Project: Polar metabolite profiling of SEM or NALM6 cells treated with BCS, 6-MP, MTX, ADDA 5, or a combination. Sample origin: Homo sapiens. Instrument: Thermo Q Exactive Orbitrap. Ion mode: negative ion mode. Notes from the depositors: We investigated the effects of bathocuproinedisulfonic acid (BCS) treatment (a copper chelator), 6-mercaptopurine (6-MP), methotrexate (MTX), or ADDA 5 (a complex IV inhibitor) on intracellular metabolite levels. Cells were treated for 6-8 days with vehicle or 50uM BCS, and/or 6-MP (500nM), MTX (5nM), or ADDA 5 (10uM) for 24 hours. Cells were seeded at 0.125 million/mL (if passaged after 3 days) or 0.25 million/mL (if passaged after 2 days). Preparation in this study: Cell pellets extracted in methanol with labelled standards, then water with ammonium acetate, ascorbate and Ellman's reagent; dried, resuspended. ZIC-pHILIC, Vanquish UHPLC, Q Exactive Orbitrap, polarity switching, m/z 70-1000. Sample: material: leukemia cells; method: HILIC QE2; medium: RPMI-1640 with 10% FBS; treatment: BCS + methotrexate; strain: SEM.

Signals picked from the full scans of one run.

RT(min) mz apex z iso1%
11.19 331.494 2.6e5 2 41
11.19 438.022 2.3e5 1 25
11.19 530.959 2.0e5 1 28
11.21 134.049 1.6e6 - -
11.21 393.905 2.7e5 - -
11.21 158.926 2.3e5 - -
11.21 423.061 2.2e5 - -
11.21 281.464 2.0e5 - -
11.23 456.993 2.5e6 1 18
11.23 529.956 9.1e5 - -
11.23 534.970 5.9e5 - -
11.23 427.026 3.5e5 - -
11.24 135.026 1.8e6 - -
11.24 415.037 1.7e6 - -
11.24 96.970 1.3e6 - -
11.24 282.020 5.3e5 - -
11.24 304.982 4.7e5 - -
11.24 207.005 3.3e5 - -
11.24 306.052 2.8e5 - -
11.24 307.067 2.6e5 - -
11.24 303.036 2.5e5 - -
11.26 437.019 1.2e6 - -
11.26 135.075 4.1e5 - -
11.26 458.040 2.2e5 - -
11.26 281.051 2.2e5 - -
11.26 422.791 2.1e5 - -
11.31 402.996 8.4e5 1 14
11.31 266.052 2.6e5 - -
11.31 363.069 1.2e6 1 21
11.31 99.009 5.0e5 - -
11.31 362.085 5.0e5 - -
11.31 391.033 4.1e5 - -
11.31 350.042 4.0e5 - -
11.31 104.036 3.1e5 - -
11.31 346.056 2.8e5 - -
11.31 176.021 2.4e5 - -
11.31 334.042 2.3e5 - -
11.36 319.044 5.3e5 - -
11.36 156.031 2.9e5 - -
11.36 362.052 2.1e5 1 37
11.38 88.988 1.5e6 - -
11.38 351.038 1.5e6 1 12
11.38 368.009 1.2e6 1 15
11.38 391.033 1.0e6 - -
11.38 228.997 6.3e5 1 13
11.38 71.014 4.0e5 - -
11.38 88.004 3.4e5 - -
11.38 363.038 3.4e5 - -
11.38 72.993 3.1e5 - -
11.38 177.030 2.8e5 - -
11.40 317.016 3.1e5 - -
11.41 335.074 1.6e6 1 11
11.41 88.040 8.3e5 - -
11.41 357.970 7.2e5 - -
11.41 158.011 5.9e5 - -
11.41 309.047 4.1e5 1 16
11.41 157.027 2.1e5 - -
11.43 117.021 8.7e5 - -
11.43 241.012 6.9e5 1 11
11.43 459.001 2.4e5 - -
11.46 201.053 1.1e6 - -
11.46 261.949 8.2e5 - -
11.46 135.026 8.2e5 - -
11.46 99.009 5.0e5 - -
11.46 114.021 4.5e5 - -
11.50 372.004 2.2e5 - -
11.53 341.073 9.3e5 1 15
11.53 96.960 6.7e5 - -
11.53 135.026 6.4e5 - -
11.53 478.084 2.0e5 - -
11.56 303.084 8.5e5 1 18
11.58 404.028 1.6e6 - -
11.58 421.043 9.7e5 - -
11.58 359.074 1.3e6 1 12
11.58 285.073 5.4e5 1 14
11.58 403.032 4.7e5 - -
11.58 237.026 3.8e5 - -
11.58 184.987 3.4e5 - -
11.58 154.976 2.4e5 - -
11.60 451.073 3.2e5 - -
11.61 128.000 2.3e6 - -
11.61 206.031 9.2e5 1 7
11.61 188.021 6.4e5 - -
11.61 405.031 2.9e5 - -
11.63 263.022 5.3e5 - -
11.63 135.026 4.6e5 - -
11.63 72.993 4.0e5 - -
11.63 78.959 2.0e5 - -
11.66 334.010 1.1e6 - -
11.66 334.023 3.6e5 1 20
11.66 402.011 2.5e5 1 14
11.68 149.010 7.7e5 - -
11.68 360.058 3.4e5 1 16
11.68 365.018 2.1e5 1 20
11.71 235.046 5.2e5 1 12
11.71 254.980 2.1e5 - -
11.71 277.057 2.1e5 - -
11.73 488.051 3.1e5 1 30
11.76 135.073 2.4e5 - -
11.76 517.997 2.3e5 1 26
11.76 344.074 2.3e5 1 20
11.78 100.988 6.3e5 - -
11.78 337.022 4.9e5 1 12
11.78 135.027 2.3e5 - -
11.78 179.021 2.0e5 - -
11.81 154.016 2.4e6 1 6
11.81 440.998 3.8e5 1 11
11.81 348.058 3.5e5 - -
11.81 285.025 2.4e5 - -
11.83 424.042 1.8e6 - -
11.83 96.960 1.1e6 - -
11.83 424.055 1.1e6 1 9
11.83 406.044 7.3e5 - -
11.83 439.035 3.4e5 1 16
11.83 168.982 3.3e5 - -
11.83 367.051 2.3e5 - -
11.83 450.089 2.0e5 - -
11.83 417.053 2.0e5 - -
11.85 313.004 6.7e5 - -
11.85 426.058 2.6e6 - -
11.85 87.009 1.8e6 - -
11.85 128.000 1.7e6 - -
11.85 267.036 1.0e6 1 8
11.85 409.099 8.6e5 1 16
11.85 578.961 7.7e5 1 25
11.85 365.036 3.3e5 1 13
11.85 423.058 2.8e5 - -
11.87 362.085 2.3e6 1 14
11.88 147.031 2.9e6 1 6
11.88 100.988 1.9e6 - -
11.88 167.046 8.5e5 - -
11.88 381.079 4.1e5 - -
11.88 460.052 2.8e5 - -
11.88 290.100 2.4e5 - -
11.90 441.050 5.7e5 - -
11.90 572.123 3.1e5 1 17
11.90 443.014 8.8e5 1 16
11.90 233.011 7.1e5 - -
11.90 279.036 2.9e5 1 14
11.92 304.996 2.7e6 1 8
11.92 304.000 5.8e5 - -
11.93 129.021 2.3e6 1 6
11.93 336.057 7.7e5 - -
11.93 211.035 4.2e5 - -
11.93 235.027 3.6e5 - -
11.93 161.028 3.1e5 - -
11.93 262.025 2.9e5 - -
11.93 165.097 2.4e5 - -
11.93 338.967 2.2e5 - -
11.95 306.015 2.6e6 - -
11.95 322.972 1.8e6 1 9
11.95 201.053 8.0e5 - -
11.95 418.960 7.2e5 1 16
11.95 245.011 6.4e5 - -
11.95 221.944 5.2e5 - -
11.95 296.026 4.5e5 - -
11.95 76.970 3.2e5 - -
11.95 320.995 2.1e5 1 33
11.97 242.031 7.3e5 1 14
11.98 96.960 1.6e6 - -
11.98 128.969 1.2e6 1 14
11.98 263.022 1.2e6 1 9
11.98 290.948 9.8e5 - -
11.98 132.996 6.6e5 - -
11.98 200.954 5.4e5 - -
11.98 299.917 4.8e5 1 26
11.98 154.949 4.5e5 - -
11.98 204.980 4.0e5 - -
11.98 149.956 3.8e5 - -
11.98 202.942 3.7e5 - -
11.98 611.147 3.5e5 1 27
11.98 345.058 3.3e5 - -
11.98 222.944 2.9e5 - -
11.98 273.006 2.2e5 - -
12.00 221.940 5.1e5 - -
12.00 226.933 5.0e5 - -
12.00 222.937 4.7e5 - -
12.00 340.982 4.2e5 1 12
12.00 278.015 3.6e5 - -
12.00 305.063 3.3e5 1 15
12.00 410.991 2.6e5 1 22
12.00 617.155 2.3e5 1 25
12.00 191.038 2.0e5 - -
12.03 300.914 3.4e5 - -
12.03 321.008 2.1e5 - -
12.05 364.053 9.8e5 - -
12.05 292.068 4.4e5 - -
12.05 110.971 3.9e5 - -
12.05 588.076 3.8e5 1 24
12.05 200.966 3.1e5 - -
12.08 219.063 2.8e5 - -
12.08 304.012 2.2e5 1 19
12.10 409.044 3.6e5 1 17
12.10 96.960 2.1e6 - -
12.13 210.973 2.5e5 - -
12.23 116.984 7.7e5 - -
12.23 231.015 3.1e5 - -
12.23 594.927 2.5e5 1 23
12.25 235.010 8.0e5 1 7
12.25 123.010 7.1e5 - -
12.28 186.005 5.8e5 - -
12.28 320.063 4.0e5 1 14
12.28 216.910 3.4e5 - -
12.30 504.930 1.3e6 1 28
12.30 124.018 1.6e6 - -
12.30 362.085 1.4e6 1 12
12.30 194.928 6.1e5 - -
12.30 251.962 5.9e5 2 22
12.30 442.018 5.4e5 - -
12.30 460.052 4.6e5 1 18
12.30 402.995 4.5e5 1 11
12.30 142.016 3.3e5 - -
12.30 98.956 2.1e5 - -
12.32 392.904 2.5e5 1 20
12.35 123.010 1.1e6 1 7
12.35 125.026 7.5e5 1 7
12.35 174.042 2.4e5 - -
12.38 216.016 1.6e6 1 8
12.38 133.016 9.8e5 - -
12.38 103.004 2.8e5 - -
12.38 440.050 2.4e5 - -
12.40 318.047 2.1e5 - -
12.40 290.968 4.6e5 - -
12.40 365.037 3.1e5 1 10
12.40 305.063 2.4e5 1 6
12.45 191.021 1.6e6 - -
12.45 244.047 4.2e5 1 11
12.50 163.026 1.9e6 1 6
12.50 310.989 2.5e5 - -
12.53 338.989 1.3e6 1 7
12.53 360.069 2.9e5 - -
12.55 604.071 3.5e5 1 21
12.55 108.005 2.7e5 - -
12.62 477.100 5.2e5 1 21
12.62 421.063 4.0e5 - -
12.63 481.978 1.2e6 1 11
12.63 251.470 4.1e5 2 25
12.63 503.946 2.9e5 - -
12.65 344.977 2.7e5 - -
12.65 94.981 2.5e6 - -
12.65 122.992 1.3e6 - -
12.65 307.011 3.5e5 - -
12.65 449.058 2.5e5 - -
12.65 293.176 2.1e5 - -
12.67 274.057 2.1e5 1 8
12.68 110.992 1.4e6 - -
12.68 382.063 6.5e5 1 14
12.68 247.010 5.3e5 - -
12.68 153.991 2.4e5 - -
12.70 96.960 1.5e6 - -
12.70 381.049 5.5e5 - -
12.70 337.042 4.1e5 1 23
12.70 453.089 2.2e5 - -
12.73 140.037 2.8e5 - -
12.75 243.063 3.5e5 - -
12.75 335.062 1.1e6 - -
12.75 326.061 4.9e5 1 14
12.75 360.058 4.4e5 - -
12.75 154.995 2.6e5 - -
12.75 200.994 2.0e5 - -
12.77 286.068 2.8e6 1 9
12.78 110.992 2.4e6 - -
12.78 402.046 1.2e6 1 10
12.78 287.052 3.3e5 1 5
12.78 167.990 2.7e5 - -
12.78 125.008 2.5e5 - -
12.78 166.016 2.5e5 - -
12.80 135.988 8.4e5 - -
12.80 136.995 7.5e5 - -
12.80 168.985 7.0e5 - -
12.80 107.992 6.7e5 - -
12.80 96.004 2.3e5 - -
12.83 94.981 2.6e6 - -
12.83 198.987 1.3e6 - -
12.83 319.031 6.9e5 1 16
12.83 138.987 6.4e5 - -
12.83 390.068 5.7e5 1 18
12.83 351.057 2.1e5 - -
12.85 330.047 2.1e5 1 8
12.85 108.005 2.1e6 1 10
12.85 151.995 2.0e6 - -
12.85 124.995 7.1e5 - -
12.85 418.963 2.7e5 1 10
12.88 461.058 1.4e6 1 25
12.88 197.915 7.3e5 - -
12.88 197.975 5.5e5 - -
12.88 339.057 5.5e5 - -
12.88 219.969 4.6e5 - -
12.88 197.973 3.8e5 - -
12.88 139.995 3.4e5 - -
12.88 156.002 3.1e5 - -
12.88 153.948 3.0e5 - -
12.88 369.058 2.9e5 - -
12.90 259.046 3.0e5 1 13
12.90 458.903 3.2e5 1 20
12.90 287.041 3.2e5 - -
12.90 267.072 2.8e5 - -
12.90 154.049 2.4e5 - -
12.90 115.078 2.0e5 - -
12.93 169.993 1.2e6 1 8
12.93 226.019 3.3e5 1 13
12.95 80.965 7.6e5 - -
12.95 349.042 2.9e5 1 17
12.95 236.998 2.4e5 - -
12.95 199.171 2.1e5 - -
12.98 251.041 2.3e5 - -
13.03 375.069 3.5e5 1 25
13.03 304.031 2.4e5 1 10
13.13 129.021 7.4e5 - -
13.13 172.026 6.4e5 - -
13.13 138.966 3.6e5 - -
13.15 256.956 6.0e5 - -
13.21 337.042 1.2e6 - -
13.21 87.009 6.5e5 - -
13.26 271.473 3.1e5 - -
13.28 521.984 1.7e6 1 13
13.31 543.952 8.9e5 1 23
13.31 579.029 2.7e5 1 20
13.36 141.021 8.4e5 1 6
13.36 312.037 4.4e5 1 19
13.38 362.045 5.9e5 - -
13.41 219.015 7.5e5 - -
13.43 345.058 4.9e5 1 15
13.48 349.042 2.7e5 1 13
13.59 129.021 7.6e5 - -
13.61 96.960 6.9e5 - -
13.64 199.009 3.9e5 - -
13.71 337.042 1.1e6 1 13
13.87 145.016 9.0e5 1 7
13.87 394.063 3.3e5 - -
14.00 128.037 5.7e5 1 6
14.00 173.010 3.1e5 - -
14.02 319.031 3.6e5 1 15
14.02 345.058 4.8e5 1 13
14.04 373.042 3.1e5 1 19
14.04 418.030 2.3e5 1 17
14.05 110.026 5.4e5 - -
14.05 216.052 3.0e5 - -
14.07 240.052 1.3e6 1 11
14.07 342.045 8.3e5 1 12
14.10 273.062 5.0e5 - -
14.12 335.062 7.1e5 1 15
14.12 121.031 3.1e5 - -
14.17 275.041 2.7e5 - -
14.60 347.026 1.1e6 1 14
14.71 229.977 2.2e5 - -
14.74 178.061 3.2e5 - -
14.79 173.106 3.0e6 1 7
14.79 131.084 1.3e6 1 5
14.81 183.114 1.1e6 - -
14.81 138.095 4.0e5 - -
14.81 195.087 3.6e5 - -
14.91 116.930 1.3e6 - -
14.94 194.907 7.6e5 - -
14.99 519.050 3.5e5 1 20
15.12 254.982 2.8e5 1 9
15.27 214.000 1.0e6 - -
15.30 170.011 5.1e5 - -
15.86 378.988 7.4e5 1 15
15.96 322.981 2.0e5 1 18
15.97 366.971 2.5e5 1 19
15.99 432.943 2.2e5 - -
16.04 426.955 3.1e5 - -
16.17 129.021 5.1e5 - -
16.25 335.008 2.0e5 1 13
16.64 363.978 8.0e5 1 15
16.69 129.021 4.6e5 - -
16.69 128.037 4.0e5 - -
16.79 129.021 4.7e5 - -
16.95 94.981 2.1e6 - -
16.95 128.037 3.6e5 - -
17.13 128.037 3.9e5 - -
17.13 118.944 2.8e5 - -
17.23 128.037 3.9e5 - -
17.36 118.944 2.9e5 - -
17.44 128.037 3.8e5 - -
17.47 172.959 3.1e5 - -
17.49 129.021 4.4e5 - -
17.73 128.037 3.8e5 - -
18.11 128.037 3.9e5 - -
18.37 80.965 5.9e5 - -
18.37 129.021 3.8e5 - -
18.47 99.009 2.2e5 - -
18.50 895.372 2.6e5 - -
18.50 365.993 2.0e5 1 19
18.55 162.905 2.7e5 - -
18.57 122.964 2.1e5 - -
18.57 334.913 2.0e5 - -
18.59 124.003 2.0e5 - -
18.62 228.917 2.5e5 - -
18.64 248.895 4.8e5 - -
18.64 354.860 3.9e5 - -
18.64 394.852 3.5e5 - -
18.64 135.058 2.3e5 - -
18.66 352.863 1.1e6 - -
18.67 246.898 1.2e6 - -
18.67 296.908 1.2e6 - -
18.67 190.944 5.6e5 - -
18.67 162.907 4.3e5 - -
18.67 228.948 3.7e5 - -
